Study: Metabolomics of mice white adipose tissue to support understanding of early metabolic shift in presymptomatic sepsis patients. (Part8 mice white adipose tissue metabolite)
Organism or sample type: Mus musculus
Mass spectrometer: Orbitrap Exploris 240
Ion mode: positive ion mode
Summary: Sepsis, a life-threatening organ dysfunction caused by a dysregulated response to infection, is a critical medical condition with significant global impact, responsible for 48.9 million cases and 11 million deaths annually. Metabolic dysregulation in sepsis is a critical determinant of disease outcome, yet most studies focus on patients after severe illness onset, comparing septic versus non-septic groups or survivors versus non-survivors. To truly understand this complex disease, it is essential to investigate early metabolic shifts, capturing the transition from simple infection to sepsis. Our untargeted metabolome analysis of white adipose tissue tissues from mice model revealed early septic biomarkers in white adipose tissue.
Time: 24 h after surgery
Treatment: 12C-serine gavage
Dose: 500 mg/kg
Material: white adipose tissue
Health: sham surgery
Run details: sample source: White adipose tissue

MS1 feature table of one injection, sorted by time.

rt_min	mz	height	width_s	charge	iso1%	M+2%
6.46	129.055	2.3e5	4	-	-	-
6.46	127.075	2.2e5	3	-	-	-
6.46	101.060	1.6e5	4	-	-	-
6.46	109.065	1.2e5	4	-	-	-
6.46	292.176	7.3e4	3	-	-	-
6.46	122.060	7.0e4	5	-	-	-
6.46	167.068	6.9e4	5	-	-	-
6.47	156.102	2.7e5	3	-	-	-
6.47	234.134	1.5e5	3	-	-	-
6.47	270.191	1.4e5	3	-	-	-
6.47	462.291	1.3e5	3	-	-	-
6.47	298.097	1.2e5	3	-	-	-
6.47	128.107	9.1e4	66	-	-	-
6.47	139.075	9.1e4	21	-	-	-
6.47	115.037	9.1e4	46	-	-	-
6.47	174.112	9.0e4	3	-	-	-
6.47	188.128	8.5e4	6	-	-	-
6.47	72.044	7.2e4	148	-	-	-
6.47	104.071	6.6e4	66	-	-	-
6.47	196.094	5.4e4	3	-	-	-
6.48	389.588	3.7e5	6	3	44	-
6.48	650.360	1.4e5	3	3	102	-
6.48	292.192	7.3e4	4	-	-	-
6.49	88.076	4.1e5	119	-	-	-
6.49	460.239	2.5e5	3	-	-	-
6.49	328.196	1.9e5	3	-	-	-
6.49	222.149	1.2e5	5	-	-	-
6.49	236.072	7.9e4	54	-	-	-
6.50	158.118	1.6e5	6	-	-	-
6.50	141.091	1.3e5	15	-	-	-
6.50	218.139	9.0e4	5	-	-	-
6.50	180.100	7.6e4	5	-	-	-
6.50	116.107	5.8e4	54	-	-	-
6.51	97.076	5.6e5	64	-	-	-
6.51	163.096	1.4e5	3	-	-	-
6.51	179.128	1.0e5	7	-	-	-
6.51	71.049	9.0e4	5	-	-	-
6.51	200.128	7.9e4	20	-	-	-
6.51	278.888	7.3e4	64	-	-	-
6.51	209.165	6.9e4	3	-	-	-
6.52	414.249	4.3e5	4	-	-	-
6.52	665.289	1.6e5	3	2	76	-
6.52	163.133	1.3e5	314	-	-	-
6.52	191.128	9.2e4	7	-	-	-
6.52	287.149	7.2e4	122	-	-	-
6.53	204.138	2.1e5	3	-	-	-
6.53	314.217	2.0e5	3	-	-	-
6.53	297.191	1.7e5	3	-	-	-
6.53	160.133	1.5e5	3	-	-	-
6.53	357.214	8.8e4	3	-	-	-
6.53	182.115	7.0e4	3	-	-	-
6.53	142.123	5.3e4	8	-	-	-
6.55	154.123	2.1e5	3	-	-	-
6.55	99.044	1.7e5	6	-	-	-
6.55	172.133	1.3e5	3	-	-	-
6.55	282.191	9.0e4	3	-	-	-
6.55	98.060	7.3e4	4	-	-	-
6.55	97.101	5.7e4	10	-	-	-
6.56	503.325	6.1e5	3	1	29	35
6.56	372.202	4.7e5	3	-	-	-
6.56	195.088	3.0e5	3	-	-	-
6.56	253.164	2.8e5	3	-	-	-
6.56	418.265	1.9e5	3	-	-	-
6.56	213.073	1.0e5	3	-	-	-
6.56	217.107	1.0e5	5	-	-	-
6.56	125.060	5.7e4	23	-	-	-
6.57	504.265	2.0e5	3	-	-	-
6.57	197.081	9.5e4	3	-	-	-
6.57	102.128	9.1e4	139	-	-	-
6.57	302.196	6.3e4	4	-	-	-
6.57	213.111	5.8e4	18	-	-	-
6.57	70.065	5.5e4	65	-	-	-
6.58	415.254	1.7e5	3	-	-	-
6.58	314.850	1.3e5	51	-	-	-
6.58	349.217	1.3e5	3	-	-	-
6.58	342.212	5.6e4	4	-	-	-
6.59	223.154	2.8e5	7	-	-	-
6.59	432.783	7.3e4	4	-	-	-
6.59	298.877	6.0e4	31	-	-	-
6.59	491.797	5.6e4	3	2	84	-
6.60	74.096	5.6e5	67	-	-	-
6.60	314.217	2.5e5	3	-	-	-
6.60	372.223	2.5e5	3	-	-	-
6.60	97.065	1.2e5	14	-	-	-
6.60	177.091	1.0e5	4	-	-	-
6.60	155.107	9.5e4	20	-	-	-
6.60	72.081	9.1e4	65	-	-	-
6.60	322.915	8.5e4	143	-	-	-
6.60	230.175	7.5e4	3	-	-	-
6.60	283.263	6.8e4	95	-	-	-
6.60	155.118	6.1e4	5	-	-	-
6.60	101.096	6.0e4	29	-	-	-
6.61	497.480	3.7e5	3	2	65	-
6.61	225.160	3.0e5	3	-	-	-
6.61	84.960	1.6e5	124	-	-	-
6.61	382.837	7.1e4	27	-	-	-
6.61	312.165	6.8e4	3	-	-	-
6.61	253.068	6.1e4	16	-	-	-
6.63	187.096	4.4e5	3	-	-	-
6.63	171.102	3.1e5	3	-	-	-
6.63	125.096	1.6e5	8	-	-	-
6.63	111.080	1.5e5	3	-	-	-
6.63	199.126	1.5e5	18	-	-	-
6.63	204.123	1.2e5	2	-	-	-
6.63	209.078	1.1e5	3	-	-	-
6.63	151.075	1.0e5	3	-	-	-
6.63	90.977	9.2e4	30	-	-	-
6.63	99.080	8.8e4	11	-	-	-
6.63	87.080	6.9e4	28	-	-	-
6.64	143.107	2.3e5	8	-	-	-
6.64	153.091	1.4e5	3	-	-	-
6.72	69.045	5.6e5	3	-	-	-
6.72	73.065	3.3e5	6	-	-	-
6.72	354.285	1.9e5	35	-	-	-
6.74	223.154	4.1e5	3	-	-	-
6.74	393.755	4.0e5	4	-	-	-
6.74	483.646	3.8e5	2	3	58	-
6.74	388.254	1.6e5	33	-	-	-
6.74	103.075	1.5e5	4	-	-	-
6.74	432.280	1.5e5	33	-	-	-
6.74	263.889	1.3e5	33	-	-	-
6.74	129.091	1.2e5	4	-	-	-
6.74	460.780	9.6e4	29	-	-	-
6.74	86.060	8.5e4	31	-	-	-
6.75	306.191	4.5e5	3	-	-	-
6.75	194.025	1.7e5	3	-	-	-
6.75	174.128	1.6e5	34	-	-	-
6.75	117.055	1.3e5	5	-	-	-
6.75	100.112	1.1e5	33	-	-	-
6.75	282.883	5.8e4	10	-	-	-
6.76	206.154	5.6e5	3	-	-	-
6.76	123.117	4.2e5	4	-	-	-
6.76	310.149	3.9e5	5	-	-	-
6.76	209.115	3.4e5	4	-	-	-
6.76	107.085	3.0e5	4	-	-	-
6.76	169.122	2.0e5	3	-	-	-
6.76	172.152	1.3e5	33	-	-	-
6.76	223.094	1.1e5	5	-	-	-
6.76	725.467	1.1e5	3	-	-	-
6.76	215.093	1.0e5	33	-	-	-
6.76	213.160	8.3e4	31	-	-	-
6.76	211.094	8.1e4	23	-	-	-
6.76	132.102	6.5e4	23	-	-	-
6.77	460.275	2.9e5	3	-	-	-
6.77	143.107	2.8e5	14	-	-	-
6.77	332.170	1.1e5	3	-	-	-
6.77	89.964	1.0e5	24	-	-	-
6.77	253.141	8.3e4	5	-	-	-
6.77	157.086	8.2e4	8	-	-	-
6.77	252.159	7.1e4	11	-	-	-
6.78	233.102	4.8e5	4	-	-	-
6.78	117.091	3.1e5	7	-	-	-
6.78	293.123	2.8e5	4	-	-	-
6.78	187.096	1.4e5	15	-	-	-
6.78	550.344	1.3e5	3	-	-	-
6.78	244.154	9.0e4	15	-	-	-
6.78	324.165	8.4e4	4	-	-	-
6.78	131.118	6.4e4	9	-	-	-
6.78	141.001	6.1e4	10	-	-	-
6.78	131.070	5.9e4	10	-	-	-
6.78	73.969	5.4e4	7	-	-	-
6.79	346.658	3.9e5	3	-	-	-
6.79	215.125	3.8e5	5	-	-	-
6.79	346.324	3.5e5	3	-	-	-
6.79	312.202	3.0e5	3	-	-	-
6.79	622.364	2.6e5	3	-	-	-
6.79	311.686	2.5e5	3	-	-	-
6.79	402.269	1.8e5	5	-	-	-
6.79	519.484	9.5e4	3	-	-	-
6.79	135.102	6.9e4	10	-	-	-
6.79	216.085	5.6e4	9	-	-	-
6.79	163.112	5.6e4	8	-	-	-
6.80	400.218	9.5e4	3	-	-	-
6.80	151.075	5.8e4	7	-	-	-
6.81	188.093	2.7e5	3	-	-	-
6.81	88.022	2.0e5	4	-	-	-
6.81	328.233	1.8e5	5	-	-	-
6.81	127.075	1.7e5	9	-	-	-
6.81	311.206	1.6e5	4	-	-	-
6.81	192.102	5.4e4	5	-	-	-
6.83	143.070	3.2e5	3	-	-	-
6.83	504.302	2.4e5	3	-	-	-
6.83	167.070	1.4e5	3	-	-	-
6.83	116.986	1.3e5	34	-	-	-
6.83	131.052	1.2e5	3	-	-	-
6.83	594.370	1.0e5	3	-	-	-
6.83	283.152	7.0e4	6	-	-	-
6.83	175.096	6.4e4	7	-	-	-
6.83	211.144	5.6e4	7	-	-	-
6.84	333.699	3.3e5	3	-	-	-
6.84	304.696	3.1e5	3	-	-	-
6.84	296.183	2.7e5	3	-	-	-
6.84	125.096	2.6e5	13	-	-	-
6.84	342.212	2.3e5	3	-	-	-
6.84	350.217	1.8e5	3	-	-	-
6.84	371.215	1.7e5	3	-	-	-
6.84	124.112	9.0e4	3	-	-	-
6.84	201.112	6.0e4	9	-	-	-
6.84	83.049	5.6e4	6	-	-	-
6.85	153.091	3.2e5	7	-	-	-
6.85	152.107	3.0e5	4	-	-	-
6.85	202.144	2.6e5	5	-	-	-
6.85	284.207	2.1e5	3	-	-	-
6.85	135.080	1.9e5	4	-	-	-
6.85	142.123	1.7e5	4	-	-	-
6.85	203.128	1.3e5	3	-	-	-
6.85	182.118	1.1e5	4	-	-	-
6.85	184.133	1.0e5	8	-	-	-
6.85	97.101	8.6e4	9	-	-	-
6.85	254.137	6.2e4	3	-	-	-
6.86	232.154	3.2e5	3	-	-	-
6.86	214.144	1.9e5	3	-	-	-
6.86	154.123	1.4e5	7	-	-	-
6.86	446.296	1.2e5	4	-	-	-
6.86	159.102	1.0e5	4	-	-	-
6.86	181.085	8.2e4	17	-	-	-
6.86	378.813	5.3e4	7	-	-	-
6.87	242.115	9.8e4	3	-	-	-
6.87	229.107	6.7e4	4	-	-	-
6.87	148.097	6.1e4	9	-	-	-
6.88	326.709	5.5e5	3	-	-	-
6.88	109.101	5.1e5	8	-	-	-
6.88	364.225	3.5e5	3	-	-	-
6.88	335.223	3.2e5	3	-	-	-
6.88	355.712	2.3e5	3	-	-	-
6.88	187.133	1.9e5	4	-	-	-
6.88	210.089	1.5e5	3	-	-	-
6.88	255.120	1.1e5	3	-	-	-
6.88	287.148	1.1e5	32	-	-	-
6.88	67.054	7.3e4	4	-	-	-
6.89	163.039	3.7e5	3	-	-	-
6.89	149.023	2.6e5	3	-	-	-
6.89	372.259	1.8e5	5	-	-	-
6.89	258.134	1.7e5	3	-	-	-
6.90	241.068	5.0e5	3	-	-	-
6.90	140.107	4.7e5	3	-	-	-
6.90	95.085	4.0e5	8	-	-	-
6.90	283.105	2.6e5	3	-	-	-
6.90	115.037	9.8e4	31	-	-	-
6.90	89.071	8.2e4	32	-	-	-
6.91	386.238	3.0e5	3	-	-	-
6.91	112.112	1.5e5	3	-	-	-
6.91	127.112	1.1e5	10	-	-	-
6.91	175.036	8.1e4	19	-	-	-
6.91	156.102	8.0e4	20	-	-	-
6.91	283.263	7.8e4	32	-	-	-
6.92	357.236	6.0e5	3	2	28	-
6.92	696.438	5.7e5	3	1	36	-
6.92	348.722	5.1e5	3	-	-	-
6.92	239.090	2.9e5	3	-	-	-
6.92	155.070	2.5e5	3	-	-	-
6.92	237.170	1.3e5	9	-	-	-
6.92	111.044	1.3e5	5	-	-	-
6.92	84.044	1.3e5	33	-	-	-
6.94	169.086	2.0e5	34	-	-	-
6.94	702.686	9.2e4	5	-	-	-
6.94	299.149	6.9e4	4	-	-	-
6.94	70.065	6.5e4	24	-	-	-
6.95	408.251	2.9e5	3	-	-	-
6.95	87.044	2.6e5	3	-	-	-
6.95	298.163	2.4e5	3	-	-	-
6.95	201.112	1.8e5	3	-	-	-
6.95	258.170	1.6e5	3	-	-	-
6.95	109.065	1.4e5	10	-	-	-
6.96	227.175	4.9e5	3	-	-	-
6.96	294.179	4.7e5	3	-	-	-
6.96	370.736	3.6e5	3	2	53	-
6.96	740.464	3.4e5	3	-	-	-
6.96	272.197	3.2e5	3	-	-	-
6.96	199.180	3.1e5	12	-	-	-
6.96	416.286	1.5e5	3	-	-	-
6.96	177.112	1.3e5	3	-	-	-
6.96	578.040	1.0e5	12	3	139	-
6.96	243.122	8.9e4	24	-	-	-
6.96	128.071	8.5e4	33	-	-	-
6.96	216.100	8.2e4	7	-	-	-
6.96	860.862	7.7e4	3	-	-	-
6.96	332.872	5.9e4	3	-	-	-
6.97	453.344	4.9e5	3	-	-	-
6.97	182.190	3.6e5	3	-	-	-
6.97	115.075	3.6e5	9	-	-	-
6.97	933.347	2.3e5	3	-	-	-
6.97	84.960	1.9e5	35	-	-	-
6.97	199.096	1.6e5	12	-	-	-
6.97	139.075	1.1e5	32	-	-	-
6.97	198.149	7.3e4	9	-	-	-
6.97	131.118	5.5e4	9	-	-	-
6.97	168.102	5.4e4	11	-	-	-
6.98	231.135	3.6e5	5	-	-	-
6.98	105.033	2.4e5	3	-	-	-
6.98	933.463	2.3e5	3	-	-	-
6.98	430.265	2.2e5	3	-	-	-
6.98	933.288	2.1e5	4	-	-	-
6.98	933.582	2.0e5	3	-	-	-
6.98	933.523	1.7e5	3	1	49	-
6.98	72.081	1.5e5	33	-	-	-
6.98	197.080	1.5e5	4	-	-	-
6.98	933.642	1.3e5	4	-	-	-
6.98	213.147	1.3e5	4	-	-	-
6.98	933.228	1.2e5	3	-	-	-
6.98	151.075	1.1e5	9	-	-	-
6.98	260.186	1.0e5	3	-	-	-
6.99	179.070	4.5e5	3	-	-	-
6.99	392.749	2.4e5	3	-	-	-
6.99	933.405	2.2e5	4	-	-	-
6.99	784.490	1.8e5	3	-	-	-
6.99	281.196	1.6e5	7	-	-	-
7.00	214.144	9.4e4	8	-	-	-
7.00	434.032	6.5e4	5	-	-	-
7.01	252.207	3.4e5	2	-	-	-
7.01	277.128	3.4e5	3	-	-	-
7.01	195.099	3.4e5	3	-	-	-
7.01	299.110	3.0e5	3	-	-	-
7.01	426.212	2.3e5	3	-	-	-
7.01	240.121	1.6e5	3	-	-	-
7.01	175.096	1.3e5	3	-	-	-
7.01	460.311	1.1e5	3	-	-	-
7.01	535.344	1.1e5	6	1	55	-
7.01	173.081	9.4e4	4	-	-	-
7.01	189.112	9.1e4	3	-	-	-
7.01	352.160	7.2e4	3	-	-	-
7.01	135.969	6.2e4	11	-	-	-
7.03	219.123	3.5e5	3	-	-	-
7.03	294.215	3.4e5	3	-	-	-
7.03	227.212	3.0e5	3	-	-	-
7.03	414.762	1.6e5	3	-	-	-
7.03	117.070	1.2e5	3	-	-	-
7.03	72.044	8.4e4	23	-	-	-
7.03	203.128	6.3e4	7	-	-	-
7.04	212.176	3.7e5	3	-	-	-
7.04	116.107	2.7e5	4	-	-	-
7.04	99.044	1.7e5	8	-	-	-
7.04	779.196	1.6e5	3	-	-	-
7.04	474.291	1.5e5	3	-	-	-
7.04	143.118	1.2e5	3	-	-	-
7.04	251.126	5.8e4	17	-	-	-
7.05	276.126	2.8e5	3	-	-	-
7.05	266.223	2.6e5	3	-	-	-
7.05	231.159	1.0e5	5	-	-	-
7.05	249.170	1.0e5	6	-	-	-
7.05	83.049	8.0e4	7	-	-	-
7.06	364.233	5.6e5	3	-	-	-
7.06	111.117	4.3e5	3	-	-	-
7.06	69.070	3.1e5	3	-	-	-
7.06	169.120	2.7e5	3	-	-	-
7.06	158.118	2.7e5	4	-	-	-
7.06	141.091	2.6e5	8	-	-	-
7.06	123.080	1.9e5	34	-	-	-
7.06	166.123	1.9e5	3	-	-	-
7.06	213.110	1.8e5	4	-	-	-
7.06	245.100	1.5e5	33	-	-	-
7.06	159.102	9.0e4	11	-	-	-
7.06	217.068	8.5e4	32	-	-	-
7.06	294.118	7.8e4	3	-	-	-
7.06	378.813	6.4e4	12	-	-	-
7.07	453.344	5.0e5	3	-	-	-
7.07	342.249	1.4e5	6	-	-	-
7.07	221.138	1.4e5	5	-	-	-
7.07	228.159	1.3e5	3	-	-	-
7.07	181.086	7.8e4	5	-	-	-
7.07	135.080	5.8e4	7	-	-	-
7.07	98.079	5.4e4	8	-	-	-
7.08	165.091	2.3e5	7	-	-	-
7.08	339.228	1.8e5	3	-	-	-
7.08	347.204	1.6e5	5	-	-	-
7.08	144.102	5.5e4	7	-	-	-
7.08	163.075	5.3e4	7	-	-	-
7.09	341.157	6.4e4	4	-	-	-
7.09	97.101	5.9e4	5	-	-	-
7.09	104.071	5.7e4	8	-	-	-
7.10	566.428	1.7e5	3	-	-	-
7.10	207.099	1.6e5	5	-	-	-
7.10	199.133	1.2e5	15	-	-	-
7.10	209.154	5.8e4	7	-	-	-
7.11	245.138	3.7e5	3	-	-	-
7.11	285.131	2.0e5	3	-	-	-
7.11	71.049	8.1e4	13	-	-	-
7.11	450.825	6.9e4	21	-	-	-
7.13	306.155	3.2e5	3	-	-	-
7.13	481.400	2.4e5	3	-	-	-
7.13	343.136	1.7e5	3	-	-	-
7.13	87.080	1.5e5	27	-	-	-
7.13	229.107	1.4e5	4	-	-	-
7.13	311.110	1.4e5	5	-	-	-
7.13	386.275	1.2e5	7	-	-	-
7.13	228.232	9.8e4	5	-	-	-
7.13	226.952	8.6e4	33	-	-	-
7.14	184.133	2.5e5	3	-	-	-
7.14	130.159	2.0e5	35	-	-	-
7.14	219.099	1.7e5	3	-	-	-
7.14	382.837	1.4e5	35	-	-	-
7.14	83.060	1.2e5	33	-	-	-
7.14	149.096	1.2e5	17	-	-	-
7.14	147.080	1.1e5	5	-	-	-
7.14	88.112	9.7e4	25	-	-	-
7.14	333.300	9.5e4	33	-	-	-
7.14	419.316	9.3e4	32	-	-	-
7.14	240.159	8.2e4	4	-	-	-
7.14	98.096	7.9e4	7	-	-	-
7.15	335.134	6.1e5	4	-	-	-
